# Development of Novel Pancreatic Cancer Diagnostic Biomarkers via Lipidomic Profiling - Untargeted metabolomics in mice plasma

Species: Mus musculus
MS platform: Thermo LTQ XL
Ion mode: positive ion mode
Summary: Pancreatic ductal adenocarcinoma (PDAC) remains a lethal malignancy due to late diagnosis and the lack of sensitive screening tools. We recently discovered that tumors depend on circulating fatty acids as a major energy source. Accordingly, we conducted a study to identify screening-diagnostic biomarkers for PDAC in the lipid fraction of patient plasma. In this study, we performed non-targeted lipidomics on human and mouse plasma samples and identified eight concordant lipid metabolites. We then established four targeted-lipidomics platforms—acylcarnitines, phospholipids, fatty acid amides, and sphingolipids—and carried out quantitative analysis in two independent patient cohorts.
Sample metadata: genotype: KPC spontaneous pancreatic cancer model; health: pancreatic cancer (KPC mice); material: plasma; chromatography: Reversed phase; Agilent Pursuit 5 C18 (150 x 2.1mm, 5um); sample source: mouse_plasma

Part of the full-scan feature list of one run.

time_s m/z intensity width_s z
24 152.946 3.3e5 24 -
33 205.085 4.7e5 6 -
40 152.946 3.7e5 11 -
41 205.085 3.9e5 3 -
52 205.085 3.8e5 7 -
58 149.116 3.3e5 8 -
61 195.035 4.2e5 4 -
64 199.168 2.6e5 3 -
66 203.051 8.5e6 11 -
68 118.085 3.2e6 16 -
68 83.046 2.5e6 11 -
68 216.921 1.8e6 13 -
68 116.070 1.2e6 11 -
70 226.950 3.1e6 10 -
70 157.083 1.7e6 17 -
70 158.963 2.9e6 12 -
70 281.171 1.7e6 17 -
71 90.976 1.8e6 11 -
72 140.067 4.8e6 10 -
72 217.103 7.4e6 12 -
72 261.129 2.6e6 12 -
72 104.106 8.8e5 9 -
74 301.139 3.9e6 13 -
74 115.036 1.2e6 8 -
75 135.002 2.5e6 10 -
75 270.976 1.1e6 6 -
76 275.145 1.0e6 8 -
76 231.119 8.1e5 5 -
78 132.101 7.3e6 16 -
78 166.085 3.0e6 13 -
79 289.161 1.3e6 4 -
79 333.187 1.2e6 3 -
79 245.135 1.2e6 4 -
80 179.063 7.7e5 3 -
80 391.228 8.2e5 2 -
80 295.047 8.0e5 2 -
81 273.065 4.0e6 4 -
81 347.202 8.7e5 2 -
81 303.176 8.6e5 2 -
81 251.084 3.1e6 7 -
87 275.081 1.1e6 4 -
87 253.099 2.4e6 7 -
89 207.158 2.0e6 7 -
89 229.140 1.5e6 6 -
91 391.228 1.4e6 5 -
92 359.202 1.7e6 11 -
93 301.099 3.8e6 8 -
93 289.097 2.2e6 8 -
93 323.081 1.3e6 4 -
94 267.115 5.4e6 8 -
95 121.122 1.9e7 115 -
95 79.075 2.3e6 87 -
96 168.047 1.3e7 8 1
97 405.244 2.0e6 6 -
97 373.218 1.5e6 6 -
102 61.064 7.0e6 174 -
103 751.509 2.2e6 10 1
103 376.258 8.2e7 13 1
103 398.239 9.3e6 33 -
107 393.284 2.3e7 16 1
107 399.243 2.0e6 33 -
107 421.315 1.1e6 29 -
107 449.346 8.6e5 15 -
109 419.259 2.4e6 7 -
110 373.218 1.3e6 7 -
110 387.233 1.3e6 9 -
114 104.114 6.9e5 57 -
120 419.259 7.0e5 5 -
120 616.174 7.0e5 5 -
122 433.275 2.1e6 9 -
122 387.233 1.2e6 9 -
122 401.249 6.4e5 4 -
126 103.111 1.0e7 115 -
126 145.016 1.3e6 75 -
126 122.125 1.2e6 110 -
126 205.074 1.1e6 64 -
129 414.234 9.6e5 9 -
129 392.253 2.1e6 9 -
135 260.236 2.5e6 7 -
136 135.101 1.1e6 107 -
136 239.160 8.8e5 9 -
136 199.168 6.1e5 22 -
138 433.274 6.6e5 5 -
139 447.290 1.9e6 7 -
139 401.249 1.0e6 9 -
146 325.197 4.5e5 8 -
156 415.264 5.2e5 3 -
157 461.306 1.1e6 7 -
157 157.083 6.4e5 49 -
158 277.178 4.6e5 4 -
160 274.273 9.1e5 11 -
160 235.168 6.5e5 4 -
165 239.199 6.8e5 5 -
167 368.277 4.4e5 2 -
168 288.288 5.7e6 15 -
169 289.291 9.5e5 14 -
173 259.189 1.0e7 10 1
173 185.116 8.3e5 6 -
174 281.171 7.0e6 9 1
177 205.084 1.9e6 11 -
177 301.139 7.6e6 13 1
177 149.022 5.4e6 10 -
178 279.158 6.9e6 24 1
183 415.291 4.4e6 8 1
184 393.309 3.8e7 6 1
187 290.283 7.4e6 10 1
189 352.305 4.9e6 6 -
189 279.230 1.5e6 5 -
189 319.223 1.1e6 2 -
191 349.233 2.1e6 6 -
191 344.278 1.6e6 5 -
196 309.202 5.4e7 8 1
196 199.168 4.6e7 7 1
196 287.220 2.5e7 8 1
196 304.247 2.2e7 8 1
196 111.116 2.1e7 7 1
196 69.069 3.0e6 7 -
197 325.176 3.7e6 9 -
200 227.211 1.4e6 4 -
203 329.257 9.9e5 2 -
203 290.283 8.1e5 5 -
204 122.125 1.0e6 28 -
204 205.085 8.8e5 13 -
207 280.161 7.2e5 10 -
208 319.223 9.6e5 6 -
208 135.101 8.9e5 25 -
210 468.306 1.6e6 5 -
210 297.241 9.8e5 8 -
212 590.486 9.8e5 4 -
212 518.322 7.9e5 4 -
212 179.063 6.8e5 5 -
213 396.309 2.0e6 8 -
216 351.321 1.1e6 6 -
217 79.075 1.7e6 42 -
217 494.321 1.4e6 5 -
217 241.226 8.2e5 2 -
217 569.339 7.4e5 2 -
219 545.340 7.1e5 2 -
221 228.231 2.7e6 5 -
224 568.336 4.1e6 5 1
224 316.319 2.4e6 17 -
225 544.337 5.1e6 5 1
227 335.256 1.0e6 3 -
227 520.337 2.2e7 6 1
227 353.266 2.8e6 10 -
227 542.318 2.6e6 8 -
227 200.200 1.6e6 5 -
230 352.319 8.4e5 2 -
231 372.309 1.3e6 7 -
231 370.293 1.3e6 3 -
231 288.267 9.8e5 3 -
232 375.249 2.0e6 6 -
234 214.252 2.4e6 8 -
234 255.242 2.1e7 4 1
234 212.236 1.5e6 2 -
235 309.250 2.8e6 4 -
235 281.171 1.3e6 8 -
237 522.352 2.2e6 3 -
240 496.337 5.2e7 7 1
240 518.319 4.9e6 14 -
242 355.282 1.9e7 8 1
242 337.272 1.9e7 5 1
242 263.236 3.5e6 9 -
242 393.238 2.5e6 7 -
243 280.262 2.5e6 6 -
245 522.352 1.2e7 5 1
246 279.158 1.8e6 5 -
247 377.264 2.8e7 9 1
247 372.309 1.2e7 5 1
249 269.257 7.9e6 4 -
249 318.314 2.2e6 7 -
250 316.319 2.3e6 6 -
251 256.262 2.2e7 4 1
252 230.247 9.8e6 16 -
252 325.309 7.2e6 12 -
252 279.158 3.0e6 12 -
252 259.189 2.3e6 14 -
253 365.301 4.4e6 13 -
253 301.140 2.4e6 20 -
254 353.265 8.2e6 5 -
254 510.353 2.4e6 3 -
254 313.272 9.0e6 4 1
256 282.278 3.6e7 4 1
256 304.259 4.6e6 5 -
256 482.358 3.2e6 3 -
257 228.231 2.6e7 5 1
257 270.278 2.5e6 2 -
258 379.280 1.9e7 4 1
259 339.288 1.1e7 5 1
259 357.298 6.1e6 5 -
263 283.273 1.2e8 4 1
263 337.281 4.7e7 3 1
263 240.267 6.6e6 4 -
263 651.572 3.7e6 2 -
264 565.539 4.3e6 2 -
265 408.307 3.2e6 2 -
265 524.368 3.6e7 4 1
265 546.350 1.8e7 3 1
269 298.309 5.7e6 4 1
272 242.247 6.0e6 5 -
273 270.278 1.8e7 4 1
273 228.195 5.5e6 4 -
273 301.140 1.9e6 10 -
273 408.306 1.5e6 2 -
275 259.189 1.8e6 13 -
276 297.288 9.1e6 4 1
277 371.099 6.7e6 5 -
278 351.296 6.2e6 3 -
278 546.351 2.5e6 2 -
279 306.275 6.6e6 3 -
279 413.264 2.0e7 9 1
279 284.293 1.3e7 5 1
280 149.023 4.5e6 18 -
281 391.283 2.4e7 14 1
281 424.340 7.2e6 11 -
282 473.315 8.6e6 4 -
283 310.309 1.7e7 3 1
283 371.314 1.2e7 6 1
283 332.291 9.3e6 4 -
283 279.158 3.7e6 21 -
283 393.296 7.0e6 8 -
285 312.325 5.7e6 4 -
286 298.309 3.1e6 3 -
286 381.295 3.0e6 3 -
286 259.189 1.9e6 23 -
286 256.262 9.1e7 4 1
291 621.601 2.9e6 4 -
291 393.291 2.1e6 3 -
291 707.635 2.0e6 3 -
291 311.304 1.0e8 5 1
291 365.312 2.2e7 5 1
291 268.299 5.8e6 5 -
292 381.286 3.3e6 6 -
294 230.247 8.7e5 12 -
297 326.340 1.1e7 4 1
299 462.144 2.4e6 4 -
299 280.262 1.5e6 3 -
299 282.278 1.4e6 11 -
300 445.118 1.7e6 5 -
302 270.278 8.6e6 10 1
302 298.309 2.4e7 4 1
303 320.291 2.2e6 3 -
304 312.324 2.0e6 5 -
306 301.139 2.0e6 16 -
307 408.387 2.1e6 11 -
309 407.384 9.2e6 12 -
309 338.340 6.6e7 7 1
309 435.358 4.1e7 7 1
309 675.673 2.3e6 4 -
310 360.322 2.3e7 7 1
310 323.233 3.8e6 6 -
310 457.339 9.2e6 7 1
310 98.984 2.4e6 6 -
310 376.296 2.3e6 7 -
315 340.355 8.8e6 5 1
316 366.321 3.5e6 5 -
316 179.063 2.5e6 29 -
317 284.293 8.5e7 8 1
317 391.282 2.1e6 10 -
317 259.189 1.9e6 17 -
318 149.022 1.9e6 13 -
318 421.323 7.0e6 4 1
319 279.158 2.3e6 14 -
319 405.328 2.3e6 3 -
321 298.309 3.2e6 7 -
322 536.163 1.3e6 3 -
326 393.274 1.8e6 3 -
326 388.319 1.6e6 3 -
331 127.147 1.1e6 3 -
332 425.360 5.5e7 16 1
332 447.342 1.8e7 20 -
332 341.267 1.1e6 6 -
332 871.696 1.0e6 5 -
332 400.340 2.3e6 19 -
333 308.293 2.6e6 5 -
334 281.210 4.1e6 16 -
334 448.345 5.0e6 19 -
334 463.316 4.2e6 17 -
335 313.236 1.8e6 12 -
335 242.283 6.3e6 17 1
338 682.631 1.7e6 12 -
338 396.417 1.0e6 2 -
341 366.371 1.6e6 4 -
341 340.355 1.5e6 4 -
341 155.069 1.2e6 14 -
341 326.340 1.1e6 2 -
343 281.205 2.0e6 4 -
344 259.189 1.4e6 37 -
344 391.282 8.9e5 31 -
347 322.308 8.7e5 3 -
349 281.171 1.3e6 25 -
350 149.022 1.3e6 33 -
350 312.324 1.9e6 5 -
352 442.351 6.2e6 7 1
352 258.278 5.4e7 37 1
352 426.356 1.4e6 12 -
352 157.083 6.7e5 23 -
352 413.264 6.6e5 12 -
353 701.556 1.0e6 3 -
354 301.139 2.5e6 35 -
354 209.051 7.1e5 25 -
354 135.101 5.5e5 23 -
358 260.284 7.6e5 25 -
360 279.158 1.6e6 39 -
360 425.336 5.3e5 3 -
364 536.428 7.0e5 18 -
366 256.262 4.3e5 6 -
367 195.035 5.0e5 20 -
367 756.550 5.5e5 5 -
368 368.350 9.9e5 11 -
369 115.247 5.0e5 6 -
369 145.861 4.2e5 2 -
370 284.293 5.3e5 22 -
372 424.449 1.3e6 5 -
376 115.241 5.0e5 5 -
378 782.566 3.0e6 6 1
378 685.432 1.2e6 6 -
378 756.549 5.8e5 5 -
378 663.450 7.3e6 6 1
378 104.106 7.9e5 7 -
378 426.355 5.3e5 7 -
379 115.246 7.9e5 3 -
379 920.721 6.5e5 4 -
380 703.571 5.4e6 4 1
380 145.849 5.5e5 6 -
381 115.240 4.5e5 6 -
385 379.352 1.0e7 8 1
385 806.565 2.2e6 8 1
385 284.293 3.4e5 15 -
386 104.106 3.8e5 11 -
386 520.505 3.2e5 3 -
388 259.189 3.7e5 5 -
388 279.157 2.9e5 9 -
388 301.139 2.8e5 7 -
390 122.125 2.6e5 7 -
390 135.101 2.9e5 12 -
390 256.262 2.5e5 20 -
392 782.565 1.9e6 6 1
395 115.238 2.3e5 4 -
397 760.571 3.2e5 14 -
399 115.244 1.7e5 2 -
411 209.050 3.3e5 11 -
412 259.189 5.0e5 10 -
413 452.479 1.6e6 6 1
413 149.022 3.8e5 8 -
414 279.157 4.7e5 9 -
416 369.349 2.3e7 7 1
416 758.565 5.6e6 7 1
416 784.581 1.6e6 7 1
416 792.585 6.5e5 3 -
416 782.565 5.9e5 5 -
416 780.547 5.7e5 5 -
416 766.570 4.8e5 6 -
418 371.356 7.7e5 8 -
419 77.142 4.6e5 7 -
420 768.587 2.5e6 5 1
421 301.139 7.6e5 16 -
421 279.157 5.0e5 10 -
422 259.203 6.0e5 9 -
422 772.580 6.0e5 4 -
423 259.261 5.6e5 4 -
423 149.022 4.5e5 8 -
423 794.601 7.3e5 4 -
426 259.281 5.6e5 9 -
426 834.596 4.6e5 6 -
426 734.566 1.2e6 7 1
430 762.588 2.7e5 4 -
432 760.581 2.2e6 9 1
435 259.270 6.2e5 8 -
435 259.189 3.9e5 10 -
435 104.106 2.6e5 12 -
437 810.596 1.2e6 7 1
437 383.365 4.4e5 7 -
437 115.239 3.6e5 5 -
437 145.848 3.0e5 4 -
439 185.092 3.8e5 9 -
440 466.495 4.3e5 8 -
440 195.035 2.8e5 11 -
440 281.171 2.5e5 8 -
441 272.293 1.3e6 25 -
441 149.022 3.0e5 15 -
447 786.595 2.1e6 18 1
447 808.579 2.9e5 12 -
448 115.234 2.9e5 9 -
448 145.844 2.3e5 5 -
451 104.106 3.1e5 6 -
456 421.399 5.7e5 8 -
456 104.106 5.5e5 9 -
457 143.045 3.3e5 4 -
457 284.293 3.5e5 20 -
458 259.200 7.5e5 17 -
458 185.092 3.9e5 5 -
465 480.511 8.0e6 10 1
468 259.281 7.3e5 22 -
468 79.075 5.4e5 31 -
470 746.601 3.7e5 5 -
471 259.265 6.5e5 3 -
473 259.189 1.2e6 16 -
473 391.282 6.3e5 30 -
475 104.106 6.3e5 10 -
